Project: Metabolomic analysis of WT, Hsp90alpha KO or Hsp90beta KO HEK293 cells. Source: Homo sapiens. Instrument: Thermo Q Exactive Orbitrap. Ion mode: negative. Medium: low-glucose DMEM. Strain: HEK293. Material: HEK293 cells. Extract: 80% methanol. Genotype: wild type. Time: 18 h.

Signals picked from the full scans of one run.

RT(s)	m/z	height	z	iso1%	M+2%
680	87.009	6.2e5	-	-	-
681	132.030	2.6e6	-	-	-
681	315.081	1.4e6	1	18	25
681	130.087	1.2e6	-	-	-
681	157.123	5.4e5	-	-	-
682	138.020	4.5e6	-	-	-
684	160.061	1.3e6	1	8	4
686	133.034	2.5e6	1	12	15
687	134.037	2.8e6	1	13	-
691	218.067	1.2e6	1	11	5
691	275.089	6.6e5	1	14	15
691	301.065	6.5e5	1	17	17
691	132.034	4.5e5	-	-	-
692	302.099	2.0e6	1	13	4
692	328.058	6.5e5	-	-	-
693	132.030	7.1e7	1	8	6
693	119.035	7.1e6	1	5	1
693	135.040	1.7e6	1	7	-
693	115.004	7.1e5	1	6	-
693	382.550	6.1e5	2	28	-
693	179.048	4.9e5	-	-	-
694	88.040	1.0e6	-	-	-
694	75.009	7.3e5	-	-	-
695	110.985	6.7e5	-	-	-
695	155.002	6.6e5	-	-	-
695	256.060	4.9e5	-	-	-
697	239.077	1.1e8	1	9	2
697	179.056	6.0e7	1	7	1
697	231.062	9.5e6	1	8	3
697	225.062	4.5e6	1	8	2
697	101.024	8.4e5	-	-	-
697	291.049	8.1e5	1	9	-
697	247.093	7.8e5	1	13	5
698	215.033	3.0e7	1	7	33
698	217.083	6.3e5	1	12	-
698	170.046	4.7e5	-	-	-
698	273.038	4.5e5	-	-	-
699	130.087	1.1e6	-	-	-
699	300.049	1.1e6	1	8	-
699	129.056	9.2e5	-	-	-
